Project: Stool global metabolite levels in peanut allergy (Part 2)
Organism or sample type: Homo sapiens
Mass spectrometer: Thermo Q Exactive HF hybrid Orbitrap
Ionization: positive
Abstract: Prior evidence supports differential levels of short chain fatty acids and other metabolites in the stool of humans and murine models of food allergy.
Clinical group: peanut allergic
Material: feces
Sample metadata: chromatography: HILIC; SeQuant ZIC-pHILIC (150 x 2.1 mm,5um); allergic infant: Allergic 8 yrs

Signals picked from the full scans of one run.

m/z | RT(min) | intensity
171.0765 | 7.86 | 5.2e5
256.1276 | 7.86 | 4.6e5
351.2107 | 7.86 | 4.5e5
270.1433 | 7.86 | 3.1e5
339.1677 | 7.86 | 3.0e5
230.1035 | 7.86 | 2.8e5
319.1635 | 7.86 | 2.7e5
304.1399 | 7.86 | 2.4e5
259.1779 | 7.86 | 2.4e5
227.1031 | 7.86 | 2.3e5
285.1080 | 7.86 | 2.2e5
281.1243 | 7.86 | 2.1e5
225.0971 | 7.86 | 2.1e5
86.0607 | 7.86 | 2.1e5
289.1197 | 7.86 | 2.0e5
271.1275 | 7.89 | 9.4e5
299.1252 | 7.89 | 6.7e5
273.1432 | 7.89 | 6.6e5
140.6684 | 7.89 | 5.9e5
186.1125 | 7.89 | 5.6e5
258.2049 | 7.89 | 5.3e5
141.4652 | 7.89 | 5.2e5
256.1305 | 7.89 | 4.4e5
244.1169 | 7.89 | 3.7e5
202.1075 | 7.89 | 3.7e5
225.1226 | 7.89 | 3.2e5
311.1978 | 7.89 | 3.1e5
188.1282 | 7.89 | 2.8e5
184.0608 | 7.89 | 2.5e5
286.1402 | 7.89 | 2.4e5
243.1350 | 7.89 | 2.4e5
117.0550 | 7.89 | 2.3e5
208.0058 | 7.89 | 2.2e5
308.1329 | 7.89 | 2.2e5
238.1434 | 7.89 | 2.1e5
361.1752 | 7.89 | 2.0e5
140.0344 | 7.89 | 1.9e5
107.8824 | 7.89 | 1.6e5
121.7897 | 7.89 | 1.6e5
318.1565 | 7.89 | 1.4e5
167.0818 | 7.91 | 5.4e5
340.1601 | 7.91 | 5.1e5
189.0874 | 7.91 | 5.1e5
351.2143 | 7.91 | 4.5e5
373.2060 | 7.91 | 3.5e5
287.1587 | 7.91 | 3.4e5
186.1133 | 7.91 | 3.3e5
192.1231 | 7.91 | 3.0e5
335.1799 | 7.91 | 2.6e5
199.1078 | 7.91 | 2.5e5
254.1015 | 7.91 | 2.4e5
232.1278 | 7.91 | 2.3e5
180.0871 | 7.91 | 2.2e5
144.0660 | 7.91 | 2.2e5
322.1383 | 7.91 | 2.2e5
131.0834 | 7.91 | 2.1e5
222.1493 | 7.91 | 2.1e5
142.0498 | 7.91 | 2.0e5
348.1741 | 7.91 | 1.9e5
208.1139 | 7.91 | 1.6e5
273.1456 | 7.94 | 6.9e5
112.0510 | 7.94 | 6.4e5
127.0504 | 7.94 | 4.4e5
171.1132 | 7.94 | 3.8e5
184.0974 | 7.94 | 3.6e5
333.1824 | 7.94 | 3.5e5
192.1237 | 7.94 | 3.2e5
326.1803 | 7.94 | 2.9e5
214.1073 | 7.94 | 2.5e5
138.1159 | 7.94 | 2.5e5
300.1569 | 7.94 | 2.3e5
204.0318 | 7.94 | 2.1e5
259.1754 | 7.94 | 1.9e5
206.0449 | 7.94 | 1.9e5
69.0706 | 7.97 | 8.3e5
290.1698 | 7.97 | 4.8e5
190.1067 | 7.97 | 4.4e5
160.0737 | 7.97 | 4.3e5
311.1945 | 7.97 | 3.3e5
287.1252 | 7.97 | 2.9e5
240.0972 | 7.97 | 2.7e5
335.1830 | 7.97 | 2.6e5
224.1475 | 7.97 | 2.5e5
227.1036 | 7.97 | 2.0e5
203.1391 | 7.97 | 1.8e5
363.2110 | 7.97 | 1.8e5
192.0868 | 7.97 | 1.6e5
131.0841 | 7.97 | 1.6e5
278.1245 | 7.97 | 1.5e5
198.0758 | 7.99 | 6.1e5
181.0975 | 7.99 | 5.9e5
408.1634 | 7.99 | 5.1e5
333.1789 | 7.99 | 4.0e5
253.1284 | 7.99 | 2.8e5
233.1484 | 7.99 | 2.5e5
316.1375 | 7.99 | 2.5e5
239.1512 | 7.99 | 2.0e5
258.1336 | 7.99 | 1.7e5
146.9808 | 7.99 | 1.7e5
92.1108 | 8.02 | 8.3e5
135.1018 | 8.02 | 7.0e5
173.1289 | 8.02 | 6.7e5
189.0873 | 8.02 | 5.0e5
522.2312 | 8.02 | 4.6e5
326.1812 | 8.02 | 4.2e5
188.1118 | 8.02 | 3.3e5
228.0857 | 8.02 | 2.4e5
315.1564 | 8.02 | 2.3e5
133.1328 | 8.02 | 2.1e5
268.1170 | 8.02 | 1.8e5
319.1391 | 8.02 | 1.8e5
217.1543 | 8.02 | 1.7e5
279.1435 | 8.02 | 1.6e5
348.1665 | 8.02 | 1.6e5
186.0879 | 8.04 | 5.4e5
522.2359 | 8.04 | 5.3e5
189.1240 | 8.04 | 4.6e5
132.0864 | 8.04 | 3.2e5
132.0788 | 8.04 | 2.5e5
241.1178 | 8.04 | 2.3e5
266.1024 | 8.04 | 2.3e5
267.1694 | 8.04 | 2.2e5
303.1564 | 8.04 | 2.0e5
132.1244 | 8.04 | 2.0e5
300.1536 | 8.04 | 1.9e5
204.0335 | 8.04 | 1.6e5
392.1904 | 8.04 | 1.4e5
263.1954 | 8.04 | 1.4e5
341.2051 | 8.08 | 3.8e5
243.0964 | 8.08 | 3.6e5
212.1136 | 8.08 | 3.6e5
86.0826 | 8.08 | 3.5e5
287.1220 | 8.08 | 3.5e5
253.1306 | 8.08 | 3.0e5
86.1119 | 8.08 | 2.6e5
171.0848 | 8.08 | 2.5e5
260.1115 | 8.08 | 2.4e5
216.0975 | 8.08 | 2.0e5
153.0409 | 8.08 | 1.8e5
378.1756 | 8.08 | 1.7e5
279.1463 | 8.08 | 1.6e5
135.1098 | 8.08 | 1.6e5
268.1032 | 8.08 | 1.6e5
215.1394 | 8.08 | 1.6e5
389.2017 | 8.08 | 1.5e5
96.0449 | 8.08 | 1.5e5
369.2090 | 8.10 | 9.2e5
204.1593 | 8.10 | 3.0e5
159.1170 | 8.10 | 2.7e5
212.0370 | 8.10 | 2.2e5
316.1408 | 8.10 | 2.1e5
225.1238 | 8.10 | 1.8e5
338.2054 | 8.10 | 1.7e5
217.0693 | 8.10 | 1.7e5
266.1224 | 8.10 | 1.7e5
321.1436 | 8.10 | 1.6e5
289.1405 | 8.12 | 6.2e5
150.0911 | 8.12 | 5.5e5
203.1427 | 8.12 | 5.5e5
216.1582 | 8.12 | 3.4e5
189.0877 | 8.12 | 3.4e5
262.1170 | 8.12 | 3.4e5
340.2219 | 8.12 | 3.0e5
259.0951 | 8.12 | 2.9e5
265.1561 | 8.12 | 2.2e5
260.1143 | 8.12 | 2.0e5
213.1231 | 8.12 | 2.0e5
363.1893 | 8.12 | 1.7e5
171.0655 | 8.12 | 1.7e5
291.1719 | 8.12 | 1.7e5
290.1223 | 8.12 | 1.7e5
160.0741 | 8.15 | 4.1e5
300.1426 | 8.15 | 3.8e5
295.1383 | 8.15 | 3.8e5
213.0987 | 8.15 | 2.2e5
231.1339 | 8.15 | 1.6e5
81.0534 | 8.15 | 1.4e5
386.1646 | 8.18 | 5.3e5
262.1197 | 8.18 | 4.2e5
216.1605 | 8.18 | 4.1e5
243.0988 | 8.18 | 3.6e5
300.1455 | 8.18 | 3.6e5
435.2755 | 8.18 | 3.4e5
259.0926 | 8.18 | 3.0e5
182.1021 | 8.18 | 2.5e5
188.1031 | 8.18 | 2.4e5
188.1104 | 8.18 | 2.3e5
150.4956 | 8.18 | 1.9e5
301.1385 | 8.18 | 1.7e5
181.1058 | 8.18 | 1.6e5
149.9920 | 8.18 | 1.5e5
102.0556 | 8.21 | 6.8e5
221.1526 | 8.21 | 6.5e5
289.1378 | 8.21 | 5.7e5
119.0861 | 8.21 | 5.6e5
386.1610 | 8.21 | 5.5e5
304.1848 | 8.21 | 5.1e5
249.1497 | 8.21 | 4.1e5
171.0769 | 8.21 | 3.5e5
325.1637 | 8.21 | 3.0e5
295.1415 | 8.21 | 2.9e5
204.1603 | 8.21 | 2.8e5
303.1535 | 8.21 | 2.3e5
172.0971 | 8.21 | 2.1e5
171.1496 | 8.21 | 2.0e5
204.1218 | 8.21 | 1.7e5
314.1221 | 8.21 | 1.7e5
204.1459 | 8.21 | 1.6e5
231.0970 | 8.21 | 1.5e5
264.1433 | 8.21 | 1.4e5
272.1484 | 8.21 | 1.4e5
452.2336 | 8.24 | 7.7e5
115.0760 | 8.24 | 6.3e5
284.1842 | 8.24 | 3.4e5
258.1152 | 8.24 | 3.3e5
147.0767 | 8.24 | 3.3e5
229.1173 | 8.24 | 3.3e5
100.0763 | 8.24 | 2.5e5
188.1038 | 8.24 | 2.2e5
140.0346 | 8.24 | 2.2e5
163.1332 | 8.24 | 2.0e5
264.1445 | 8.24 | 1.6e5
234.0872 | 8.24 | 1.6e5
268.1055 | 8.24 | 1.4e5
285.1682 | 8.26 | 8.2e5
159.1172 | 8.26 | 7.3e5
272.1225 | 8.26 | 6.7e5
115.0757 | 8.26 | 6.4e5
221.1544 | 8.26 | 5.7e5
172.0720 | 8.26 | 5.6e5
228.0969 | 8.26 | 5.2e5
212.1021 | 8.26 | 4.9e5
114.0554 | 8.26 | 4.2e5
138.0489 | 8.26 | 4.2e5
155.0691 | 8.26 | 4.1e5
218.1379 | 8.26 | 3.4e5
284.1869 | 8.26 | 3.1e5
249.1472 | 8.26 | 2.8e5
149.6224 | 8.26 | 2.7e5
139.0796 | 8.26 | 2.6e5
323.1946 | 8.26 | 2.5e5
302.1945 | 8.26 | 2.2e5
118.1095 | 8.26 | 1.9e5
121.0400 | 8.26 | 1.8e5
295.1669 | 8.26 | 1.7e5
507.2680 | 8.26 | 1.7e5
183.0745 | 8.26 | 1.6e5
191.0489 | 8.26 | 1.6e5
262.0912 | 8.26 | 1.5e5
242.1140 | 8.26 | 1.4e5
232.1190 | 8.29 | 7.9e5
148.0430 | 8.29 | 5.9e5
216.1236 | 8.29 | 5.1e5
114.0557 | 8.29 | 4.9e5
213.0879 | 8.29 | 4.7e5
229.1192 | 8.29 | 3.8e5
147.0770 | 8.29 | 3.3e5
228.0988 | 8.29 | 3.1e5
214.1178 | 8.29 | 3.1e5
158.0684 | 8.29 | 3.0e5
287.0791 | 8.29 | 2.9e5
325.1600 | 8.29 | 2.8e5
213.0863 | 8.29 | 2.8e5
218.1132 | 8.29 | 2.5e5
152.1284 | 8.29 | 2.5e5
150.4966 | 8.29 | 2.4e5
251.1385 | 8.29 | 2.2e5
255.1324 | 8.29 | 2.1e5
222.1329 | 8.29 | 2.0e5
272.1143 | 8.29 | 1.9e5
269.1508 | 8.29 | 1.9e5
159.0921 | 8.29 | 1.8e5
146.0604 | 8.29 | 1.7e5
163.1119 | 8.29 | 1.6e5
275.1594 | 8.29 | 1.4e5
272.1252 | 8.32 | 5.7e5
187.0372 | 8.32 | 4.0e5
146.0816 | 8.32 | 3.4e5
151.0556 | 8.32 | 3.3e5
178.1073 | 8.32 | 2.6e5
222.1346 | 8.32 | 2.3e5
218.1147 | 8.32 | 2.2e5
157.0976 | 8.32 | 2.0e5
149.9927 | 8.32 | 1.6e5
285.1570 | 8.32 | 1.5e5
262.0932 | 8.32 | 1.4e5
244.1301 | 8.34 | 8.0e5
150.0917 | 8.34 | 6.6e5
255.0963 | 8.34 | 4.5e5
212.1037 | 8.34 | 4.0e5
89.1079 | 8.34 | 3.4e5
204.1238 | 8.34 | 3.2e5
218.1397 | 8.34 | 3.1e5
144.6181 | 8.34 | 3.0e5
283.0910 | 8.34 | 2.9e5
285.1429 | 8.34 | 2.8e5
295.1304 | 8.34 | 2.7e5
258.1097 | 8.34 | 2.7e5
202.1082 | 8.34 | 2.4e5
192.0865 | 8.34 | 2.2e5
287.0823 | 8.34 | 2.1e5
144.0774 | 8.34 | 1.7e5
240.1437 | 8.34 | 1.6e5
258.0959 | 8.34 | 1.5e5
178.0714 | 8.34 | 1.5e5
205.0442 | 8.34 | 1.4e5
201.0877 | 8.37 | 4.9e5
242.1569 | 8.37 | 4.2e5
238.0835 | 8.37 | 4.0e5
258.1071 | 8.37 | 3.5e5
277.0880 | 8.37 | 3.5e5
238.0812 | 8.37 | 3.4e5
283.0939 | 8.37 | 3.3e5
285.1459 | 8.37 | 2.6e5
248.1124 | 8.37 | 2.2e5
310.1830 | 8.37 | 2.1e5
196.0611 | 8.37 | 1.9e5
229.0813 | 8.37 | 1.7e5
315.1894 | 8.37 | 1.6e5
301.1739 | 8.37 | 1.5e5
240.1453 | 8.37 | 1.4e5
287.1585 | 8.37 | 1.4e5
312.1435 | 8.37 | 1.4e5
226.0921 | 8.37 | 1.3e5
116.0711 | 8.40 | 4.6e5
255.0988 | 8.40 | 4.1e5
253.1536 | 8.40 | 3.1e5
355.1881 | 8.40 | 2.8e5
214.1194 | 8.40 | 2.6e5
355.1845 | 8.40 | 2.6e5
346.1670 | 8.40 | 2.6e5
327.1895 | 8.40 | 2.4e5
259.1276 | 8.40 | 2.3e5
200.1289 | 8.40 | 2.1e5
371.1464 | 8.40 | 2.1e5
374.2198 | 8.40 | 1.9e5
436.1911 | 8.40 | 1.8e5
173.0813 | 8.40 | 1.7e5
211.1087 | 8.40 | 1.7e5
392.1719 | 8.40 | 1.7e5
330.1660 | 8.40 | 1.6e5
228.1348 | 8.42 | 7.0e5
160.0609 | 8.42 | 4.2e5
277.0910 | 8.42 | 3.9e5
231.1160 | 8.42 | 3.8e5
134.0816 | 8.42 | 3.5e5
276.1456 | 8.42 | 3.2e5
236.1120 | 8.42 | 3.1e5
183.0772 | 8.42 | 2.9e5
273.1096 | 8.42 | 2.8e5
374.2153 | 8.42 | 2.2e5
371.1509 | 8.42 | 2.2e5
290.0788 | 8.42 | 2.1e5
168.0870 | 8.42 | 2.1e5
229.0831 | 8.42 | 1.9e5
315.1933 | 8.42 | 1.8e5
392.1763 | 8.42 | 1.6e5
91.0548 | 8.42 | 1.6e5
84.0816 | 8.42 | 1.6e5
353.1938 | 8.42 | 1.4e5
152.0711 | 8.42 | 1.4e5
216.1236 | 8.45 | 7.7e5
165.0914 | 8.45 | 6.7e5
254.1124 | 8.45 | 4.6e5
175.0795 | 8.45 | 4.2e5
213.1242 | 8.45 | 2.3e5
254.1035 | 8.45 | 1.7e5
286.1299 | 8.45 | 1.4e5
218.1028 | 8.48 | 8.7e5
254.1145 | 8.48 | 7.5e5
196.0976 | 8.48 | 4.5e5
253.1560 | 8.48 | 3.7e5
173.0426 | 8.48 | 3.6e5
195.1133 | 8.48 | 3.5e5
273.1068 | 8.48 | 2.6e5
236.1137 | 8.48 | 2.4e5
248.1141 | 8.48 | 2.4e5
271.1358 | 8.48 | 2.2e5
132.0665 | 8.48 | 1.5e5
119.0860 | 8.50 | 6.1e5
261.1516 | 8.50 | 6.0e5
144.0660 | 8.50 | 4.2e5
346.1629 | 8.50 | 3.2e5
276.1428 | 8.50 | 2.8e5
290.0820 | 8.50 | 2.7e5
150.0762 | 8.50 | 2.7e5
91.0550 | 8.50 | 2.2e5
190.0721 | 8.50 | 2.1e5
342.1678 | 8.50 | 1.9e5
161.0966 | 8.50 | 1.7e5
313.1855 | 8.50 | 1.4e5
164.0922 | 8.53 | 6.9e5
319.1669 | 8.53 | 5.2e5
319.1638 | 8.53 | 4.9e5
207.1018 | 8.53 | 3.4e5
198.0226 | 8.53 | 3.1e5
144.1025 | 8.53 | 2.7e5
126.0552 | 8.53 | 2.6e5
272.1620 | 8.53 | 2.4e5
190.1079 | 8.55 | 8.6e5
